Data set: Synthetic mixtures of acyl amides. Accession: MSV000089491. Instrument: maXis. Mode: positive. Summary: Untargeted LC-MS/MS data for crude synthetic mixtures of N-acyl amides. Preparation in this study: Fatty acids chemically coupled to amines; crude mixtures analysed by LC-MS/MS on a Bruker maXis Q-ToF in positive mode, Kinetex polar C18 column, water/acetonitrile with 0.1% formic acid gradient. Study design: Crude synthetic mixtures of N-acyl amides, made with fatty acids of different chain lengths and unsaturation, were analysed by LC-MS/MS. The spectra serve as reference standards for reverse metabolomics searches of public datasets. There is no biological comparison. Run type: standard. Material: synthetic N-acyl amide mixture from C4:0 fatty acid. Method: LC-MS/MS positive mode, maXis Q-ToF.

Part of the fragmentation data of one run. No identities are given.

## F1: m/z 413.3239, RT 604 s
413.324[100]
123.041[12]
223.095[9]
209.078[8]
255.124[5]
179.066[4]
237.109[4]
197.080[3]
337.163[3]
253.107[3]
293.172[3]
283.117[3]
181.084[3]
121.062[3]

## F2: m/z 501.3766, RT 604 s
501.377[100]
181.083[4]
255.129[4]
197.079[4]
251.123[3]
123.039[2]
311.149[2]
498.269[2]
277.146[2]
124.045[2]
498.336[2]
305.160[2]
179.070[2]
178.089[2]

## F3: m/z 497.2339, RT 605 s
123.042[100]
137.059[79]
237.108[73]
494.562[62]
177.090[56]
181.085[56]
235.132[54]
495.262[48]
195.099[47]
281.139[46]
251.127[44]
197.078[43]
495.569[42]
209.078[36]

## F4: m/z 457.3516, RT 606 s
457.351[100]
123.042[7]
209.079[6]
267.117[5]
181.083[5]
197.076[4]
195.104[4]
235.132[4]
165.054[3]
137.057[3]
121.061[3]
237.108[3]
271.115[3]
183.064[3]

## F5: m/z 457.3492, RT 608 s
457.349[100]
123.042[7]
137.058[6]
267.123[4]
181.085[4]
209.079[4]
193.085[4]
255.120[3]
251.122[2]
253.141[2]
211.097[2]
261.129[2]
151.076[2]
233.111[2]

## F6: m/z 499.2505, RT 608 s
497.380[100]
181.084[57]
237.108[45]
123.041[44]
195.099[43]
251.126[36]
209.077[30]
193.081[26]
267.120[25]
179.067[24]
499.246[24]
197.076[23]
295.156[22]
255.122[20]

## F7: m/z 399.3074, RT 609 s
399.307[100]
123.041[11]
209.078[6]
207.101[4]
397.194[3]
137.057[3]
179.069[3]
121.061[3]
193.080[3]
97.065[2]
181.084[2]
237.109[2]
309.126[2]
295.103[2]

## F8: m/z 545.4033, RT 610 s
545.403[100]
543.398[7]
123.040[5]
209.077[5]
543.443[4]
543.481[3]
197.079[3]
181.084[3]
179.068[3]
193.084[3]
221.115[2]
543.274[2]
195.100[2]
211.099[2]

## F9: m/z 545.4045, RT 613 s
545.403[100]
123.041[6]
543.438[5]
137.058[5]
181.083[5]
209.079[4]
197.080[4]
237.109[3]
179.072[3]
223.097[3]
195.104[2]
542.452[2]
542.411[2]
543.248[2]

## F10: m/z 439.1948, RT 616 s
209.080[100]
437.240[77]
237.109[74]
123.042[68]
251.123[57]
235.130[56]
137.059[55]
193.086[53]
181.088[53]
267.120[53]
381.185[52]
121.064[42]
251.086[40]
197.078[39]

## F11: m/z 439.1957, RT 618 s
437.229[100]
209.080[87]
123.043[82]
237.109[81]
193.085[64]
121.062[60]
137.056[59]
195.098[49]
181.086[39]
251.126[39]
439.196[39]
123.082[37]
221.118[36]
197.079[34]

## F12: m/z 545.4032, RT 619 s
545.403[100]
543.399[4]
543.434[4]
209.079[3]
123.042[3]
195.097[3]
237.112[3]
267.120[2]
253.142[2]
221.113[2]
295.151[2]
177.087[2]
255.123[2]
543.291[2]

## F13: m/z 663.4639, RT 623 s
663.466[100]
195.100[6]
237.110[5]
661.440[4]
181.085[4]
661.537[3]
661.500[3]
123.041[3]
177.088[3]
209.078[3]
661.342[3]
363.180[3]
295.156[3]
193.087[3]

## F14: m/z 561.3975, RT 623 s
561.397[100]
559.499[11]
558.500[6]
181.082[5]
559.381[5]
123.039[4]
559.428[3]
197.078[3]
137.057[3]
209.077[3]
223.094[3]
179.069[2]
191.070[2]
265.140[2]

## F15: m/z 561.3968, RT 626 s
561.398[100]
559.501[9]
558.491[9]
559.380[6]
123.042[5]
181.085[4]
191.068[3]
137.058[3]
197.082[2]
184.888[2]
209.086[2]
219.099[2]
279.122[2]
291.115[2]

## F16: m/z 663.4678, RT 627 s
663.468[100]
661.537[6]
123.044[5]
163.073[5]
193.085[5]
661.481[4]
197.077[4]
661.349[4]
251.129[3]
660.488[3]
267.123[3]
363.181[3]
367.180[3]
177.094[3]

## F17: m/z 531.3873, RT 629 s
531.386[100]
529.460[54]
529.375[3]

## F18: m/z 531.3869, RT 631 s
531.388[100]
529.460[21]
123.040[3]
181.085[3]
195.098[2]
211.094[1]
255.118[1]
349.175[1]
529.362[1]
179.070[1]
137.059[1]
267.127[1]
283.127[1]
528.450[1]

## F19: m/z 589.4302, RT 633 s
589.430[100]
587.497[12]
123.041[8]
181.086[4]
137.058[4]
587.407[3]
195.098[3]
267.120[3]
237.108[2]
529.418[2]
587.270[2]
569.485[2]
253.106[2]
309.135[2]

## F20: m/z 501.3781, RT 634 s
501.377[100]
237.110[5]
123.040[5]
197.079[5]
181.082[5]
137.056[4]
195.099[3]
223.095[3]
499.352[3]
295.152[3]
235.130[3]
179.068[2]
183.066[2]
236.134[2]

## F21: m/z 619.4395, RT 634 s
619.439[100]
540.008[6]
617.420[5]
123.044[4]
329.151[3]
209.076[3]
221.114[3]
137.057[2]
477.994[2]
617.526[2]
181.085[2]
617.367[2]
197.079[2]
616.536[2]

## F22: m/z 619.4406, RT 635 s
619.441[100]
540.008[6]
123.040[4]
617.424[3]
329.159[3]
181.084[3]
393.971[2]
617.471[2]
177.094[2]
558.017[2]
121.062[2]
311.160[2]
616.541[2]
209.077[2]

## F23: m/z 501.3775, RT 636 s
501.378[100]
123.042[5]
237.111[4]
177.090[3]
197.076[3]
195.101[3]
235.130[3]
295.154[3]
137.058[2]
255.119[2]
209.082[2]
499.210[2]
311.151[2]
181.084[2]

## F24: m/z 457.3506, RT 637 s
457.352[100]
123.042[9]
197.078[7]
137.058[4]
195.098[3]
181.084[3]
235.130[3]
455.338[3]
193.082[2]
325.171[2]
209.078[2]
267.125[2]
179.104[2]
179.071[2]

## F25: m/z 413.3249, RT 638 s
413.325[100]
123.041[12]
209.076[10]
195.098[5]
411.310[3]
121.063[3]
181.083[3]
193.083[3]
411.238[3]
255.127[3]
225.073[3]
197.077[2]
411.197[2]

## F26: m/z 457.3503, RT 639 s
457.351[100]
123.041[7]
209.079[4]
255.123[3]
235.132[3]
455.336[3]
223.093[3]
137.058[3]
197.079[3]
267.119[3]
295.152[3]
265.106[2]
164.079[2]
121.061[2]

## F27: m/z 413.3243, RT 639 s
413.324[100]
209.078[10]
223.094[8]
123.043[4]
179.066[4]
255.121[3]
121.061[3]
411.278[3]
181.083[3]
267.123[3]
251.087[2]
179.101[2]
207.098[2]
225.074[2]

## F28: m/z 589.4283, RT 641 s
589.429[100]
587.494[9]
123.042[8]
587.413[6]
181.085[5]
197.079[4]
193.084[3]
329.155[3]
277.141[2]
209.081[2]
137.058[2]
311.151[2]
139.073[2]
195.100[2]

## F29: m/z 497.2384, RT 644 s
181.084[100]
123.042[88]
177.088[75]
237.112[74]
137.058[71]
193.083[61]
179.069[57]
307.152[55]
255.127[48]
251.128[45]
495.287[45]
195.098[42]
211.093[41]
495.251[40]

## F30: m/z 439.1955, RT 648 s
123.041[100]
437.224[67]
209.079[59]
181.083[52]
163.074[41]
137.057[39]
193.083[34]
195.097[34]
179.107[33]
251.127[31]
267.120[31]
295.152[29]
237.112[29]
253.107[28]

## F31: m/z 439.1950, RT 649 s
123.041[100]
209.079[87]
181.084[75]
237.111[60]
193.084[49]
437.237[48]
437.213[47]
221.116[47]
253.106[41]
195.100[39]
177.087[38]
293.140[33]
351.178[31]
251.128[30]

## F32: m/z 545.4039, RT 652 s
545.404[100]
209.078[5]
543.392[4]
123.043[4]
543.471[2]
223.093[2]
255.120[2]
137.057[2]
197.080[2]
181.083[2]
325.160[2]
193.087[2]
341.164[2]
307.154[1]

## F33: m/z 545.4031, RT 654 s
545.403[100]
123.041[5]
543.467[3]
209.081[3]
543.421[3]
211.090[2]
255.119[2]
543.368[2]
179.103[2]
293.136[2]
121.061[1]
197.074[1]
221.116[1]
181.085[1]

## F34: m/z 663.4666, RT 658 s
663.467[100]
661.467[4]
137.058[4]
279.119[4]
209.078[4]
293.135[3]
197.077[3]
237.107[3]
223.091[3]
661.544[3]
123.041[3]
179.065[3]
251.122[2]
661.401[2]

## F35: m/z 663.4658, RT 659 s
663.466[100]
123.041[5]
209.078[4]
661.441[3]
197.082[3]
329.166[3]
661.331[3]
211.095[3]
661.527[3]
195.098[3]
137.057[2]
660.555[2]
193.085[2]
323.146[2]

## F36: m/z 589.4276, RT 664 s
589.428[100]
181.085[5]
123.043[5]
137.059[4]
587.499[4]
587.409[3]
195.099[3]
255.122[2]
121.063[2]
329.159[2]
193.084[2]
209.079[2]
237.111[2]
251.127[2]

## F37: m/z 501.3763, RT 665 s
501.376[100]
137.057[5]
123.041[4]
239.087[3]
179.068[3]
255.122[3]
181.085[3]
237.110[2]
177.089[2]
295.155[2]
121.062[2]
195.100[2]
197.083[2]
499.372[2]

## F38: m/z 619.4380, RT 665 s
619.439[100]
617.440[3]
123.041[3]
181.083[2]
237.112[2]
617.333[2]
617.539[1]
137.058[1]
540.010[1]
616.534[1]
347.181[1]
255.118[1]
330.171[1]
267.121[1]

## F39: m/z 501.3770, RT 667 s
501.377[100]
123.041[6]
181.084[5]
255.121[3]
253.108[3]
251.123[3]
235.133[2]
197.076[2]
237.108[2]
183.063[2]
195.098[2]
311.146[2]
499.373[2]
137.057[2]

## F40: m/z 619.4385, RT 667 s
619.438[100]
617.423[4]
123.040[3]
197.079[2]
616.533[2]
617.343[2]
181.084[2]
195.098[2]
323.146[2]
251.128[2]
616.584[1]
235.133[1]
477.984[1]
177.089[1]

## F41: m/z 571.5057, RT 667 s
571.505[100]
181.084[16]
237.112[13]
123.041[11]
569.480[11]
267.118[10]
209.080[9]
137.056[8]
329.154[7]
253.103[7]
195.100[6]
177.090[6]
235.128[6]
207.100[6]

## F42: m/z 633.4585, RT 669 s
633.455[100]
197.081[6]
631.367[5]
307.148[4]
123.042[4]
630.556[4]
329.160[4]
221.118[4]
237.110[4]
631.326[4]
631.432[4]
631.559[3]
137.055[3]
183.066[3]

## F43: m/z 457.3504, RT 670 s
457.351[100]
123.042[7]
197.079[5]
181.084[4]
137.059[4]
237.109[3]
455.329[3]
295.161[3]
183.062[2]
209.081[2]
255.118[2]
193.084[2]
195.098[2]
455.224[2]

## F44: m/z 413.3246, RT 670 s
413.325[100]
209.081[9]
181.084[5]
123.042[5]
251.086[3]
223.093[3]
121.062[3]
195.099[3]
197.078[3]
297.132[2]
411.226[2]
411.309[2]
163.072[2]
253.105[2]

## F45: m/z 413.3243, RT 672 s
413.324[100]
181.088[4]
223.094[4]
179.068[4]
197.078[3]
209.077[3]
411.197[3]
164.081[3]
137.057[3]
123.040[3]
163.074[3]
183.063[3]
325.166[3]
222.115[2]

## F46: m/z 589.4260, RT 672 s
589.427[100]
587.548[7]
123.042[4]
197.078[4]
587.464[4]
251.124[3]
121.061[3]
209.080[3]
329.156[3]
237.110[3]
587.387[3]
211.098[3]
179.068[2]
313.165[2]

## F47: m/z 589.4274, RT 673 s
589.428[100]
587.546[14]
123.042[7]
211.093[3]
181.084[3]
587.382[3]
221.116[2]
239.092[2]
587.432[2]
587.285[2]
239.129[2]
341.157[2]
293.137[2]
179.067[2]

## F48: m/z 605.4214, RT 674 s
605.424[100]
123.040[7]
181.082[5]
603.418[4]
197.079[3]
255.116[3]
335.143[3]
295.156[3]
221.112[3]
329.153[2]
195.100[2]
309.129[2]
311.148[2]
137.056[2]

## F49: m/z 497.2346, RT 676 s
123.042[100]
237.108[70]
235.130[58]
181.085[56]
209.077[53]
223.091[50]
253.104[45]
295.152[41]
193.083[41]
137.055[40]
267.119[38]
177.090[35]
165.053[35]
239.125[34]

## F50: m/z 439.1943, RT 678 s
123.043[100]
437.221[86]
193.085[66]
121.062[60]
209.077[59]
237.110[57]
251.124[56]
267.118[56]
177.090[38]
251.092[37]
379.174[37]
221.118[34]
207.100[34]
181.085[33]

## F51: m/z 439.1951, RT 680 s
123.042[100]
237.111[72]
251.124[57]
181.083[49]
437.245[45]
253.102[42]
209.078[38]
437.214[38]
179.068[37]
179.104[35]
223.097[35]
267.119[33]
249.109[33]
193.083[30]

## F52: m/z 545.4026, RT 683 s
545.402[100]
123.042[4]
543.384[3]
209.076[3]
195.102[2]
543.445[2]
251.125[2]
197.077[2]
181.082[2]
543.330[2]
193.085[2]
179.068[1]
205.045[1]
279.122[1]

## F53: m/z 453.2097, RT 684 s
209.080[100]
123.041[86]
453.205[51]
237.110[41]
325.164[41]
451.265[40]
267.117[40]
181.082[39]
451.240[35]
221.115[30]
163.074[30]
365.194[30]
195.100[26]
253.101[26]

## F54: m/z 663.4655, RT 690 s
663.464[100]
123.044[6]
661.453[5]
137.057[4]
195.098[4]
661.357[4]
351.144[3]
235.133[3]
211.098[3]
209.078[3]
337.161[2]
197.076[2]
329.159[2]
223.094[2]

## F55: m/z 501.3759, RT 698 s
501.376[100]
181.083[6]
123.041[4]
237.110[3]
499.366[3]
193.084[3]
369.186[2]
251.127[2]
137.055[2]
197.078[2]
295.153[2]
251.159[1]
267.120[1]
223.094[1]

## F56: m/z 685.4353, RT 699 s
685.435[100]
181.084[1]

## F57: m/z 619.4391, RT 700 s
619.438[100]
617.426[5]
197.077[3]
223.095[2]
617.473[2]
209.078[2]
123.040[2]
181.081[2]
455.987[2]
313.161[2]
335.138[1]
309.168[1]
279.125[1]
237.109[1]

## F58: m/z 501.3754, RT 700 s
501.376[100]
181.085[4]
123.040[4]
237.109[3]
137.056[3]
499.356[3]
235.134[2]
305.156[2]
251.125[2]
499.251[2]
179.068[2]
255.120[2]
209.080[2]
369.193[2]

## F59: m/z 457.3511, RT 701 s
457.351[100]
123.043[4]
235.134[4]
197.081[3]
209.079[3]
267.120[3]
137.057[3]
211.092[3]
181.084[2]
255.122[2]
295.158[2]
121.062[2]
253.104[2]
193.082[2]

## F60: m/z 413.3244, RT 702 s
413.325[100]
209.080[6]
123.041[6]
255.124[3]
179.069[3]
181.085[3]
323.146[3]
325.169[3]
411.198[2]
223.096[2]
253.141[2]
224.096[2]
235.134[2]
237.109[2]
